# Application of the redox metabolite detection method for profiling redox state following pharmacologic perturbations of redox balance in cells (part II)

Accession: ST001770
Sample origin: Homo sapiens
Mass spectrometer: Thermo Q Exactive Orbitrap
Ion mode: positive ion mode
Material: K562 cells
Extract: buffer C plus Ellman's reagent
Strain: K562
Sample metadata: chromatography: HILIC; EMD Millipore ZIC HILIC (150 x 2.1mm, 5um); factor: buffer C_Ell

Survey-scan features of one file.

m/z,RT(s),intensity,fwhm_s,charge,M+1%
253.103,720,5.9e4,33,-,-
474.378,720,5.4e4,13,-,-
212.084,722,1.7e5,33,-,-
445.035,722,7.0e4,24,-,-
152.128,722,5.6e4,55,-,-
282.221,722,4.8e4,46,-,-
405.009,724,1.7e5,22,-,-
530.034,724,1.1e5,22,-,-
288.084,724,9.9e4,17,-,-
417.970,724,9.1e4,15,-,-
271.053,724,8.8e4,13,-,-
648.890,724,8.6e4,15,-,-
102.055,724,6.6e4,39,-,-
337.008,724,5.9e4,13,-,-
310.008,726,6.8e5,11,-,-
338.341,726,5.4e5,309,-,-
194.084,726,4.1e5,161,-,-
528.942,726,4.1e5,22,1,10
322.089,726,3.3e5,15,-,-
277.031,726,3.1e5,17,-,-
299.013,726,3.0e5,15,-,-
621.938,726,3.0e5,13,1,27
338.039,726,2.8e5,11,-,-
137.983,726,2.1e5,11,-,-
422.035,726,1.7e5,20,-,-
314.963,726,1.6e5,11,-,-
214.099,726,1.6e5,31,-,-
637.916,726,1.3e5,11,-,-
724.073,726,1.1e5,11,-,-
213.094,726,9.7e4,39,-,-
218.975,726,8.9e4,13,-,-
157.133,726,8.7e4,168,-,-
215.094,726,7.7e4,33,-,-
176.961,726,7.4e4,13,-,-
212.081,726,6.4e4,20,-,-
325.043,726,6.4e4,13,-,-
155.107,726,6.3e4,133,-,-
292.942,726,6.2e4,9,-,-
466.013,726,6.1e4,13,-,-
109.028,726,5.8e4,9,-,-
244.118,726,5.5e4,22,-,-
208.982,726,5.5e4,11,-,-
213.015,726,5.3e4,9,-,-
426.991,726,5.0e4,17,-,-
384.403,726,4.9e4,26,-,-
788.613,726,4.8e4,15,-,-
292.982,729,3.7e5,11,-,-
142.938,729,3.3e5,15,-,-
264.071,729,2.0e5,13,-,-
243.026,729,2.0e5,13,-,-
414.006,729,1.9e5,200,-,-
212.043,729,1.8e5,15,-,-
176.995,729,1.7e5,11,-,-
262.887,729,1.6e5,15,-,-
723.929,729,1.3e5,9,-,-
152.057,729,1.3e5,13,-,-
127.039,729,1.2e5,28,-,-
204.087,729,1.2e5,20,-,-
184.067,729,9.2e4,17,-,-
225.016,729,8.8e4,15,-,-
340.019,729,7.0e4,28,-,-
475.167,729,6.9e4,11,-,-
724.217,729,6.9e4,9,-,-
207.005,729,6.8e4,15,-,-
257.932,729,6.7e4,9,-,-
365.206,729,6.1e4,28,-,-
125.000,729,5.9e4,31,-,-
185.070,729,5.6e4,28,-,-
240.906,729,5.3e4,9,-,-
260.001,729,5.2e4,9,-,-
193.133,729,5.2e4,87,-,-
261.242,729,5.0e4,54,-,-
141.018,729,5.0e4,17,-,-
190.034,729,4.8e4,15,-,-
386.061,731,3.3e5,13,-,-
193.034,731,3.0e5,11,-,-
139.003,731,2.5e5,11,-,-
175.024,731,2.2e5,13,-,-
147.029,731,1.6e5,11,-,-
824.970,731,1.5e5,15,-,-
364.202,731,1.4e5,15,-,-
212.106,731,1.4e5,22,-,-
846.949,731,1.3e5,17,-,-
129.018,731,1.2e5,15,-,-
139.050,731,8.3e4,185,-,-
723.786,731,6.8e4,9,-,-
706.082,731,6.8e4,15,-,-
400.969,731,6.7e4,22,-,-
868.931,731,6.6e4,11,-,-
378.959,731,6.5e4,9,-,-
309.128,731,6.3e4,11,-,-
384.077,731,5.9e4,11,-,-
862.917,731,5.4e4,15,-,-
482.934,733,1.8e5,15,-,-
238.092,735,4.4e5,17,1,11
256.030,735,2.4e5,17,-,-
340.063,735,1.3e5,17,-,-
702.981,735,9.9e4,20,-,-
680.998,735,8.9e4,17,-,-
334.965,735,6.6e4,9,-,-
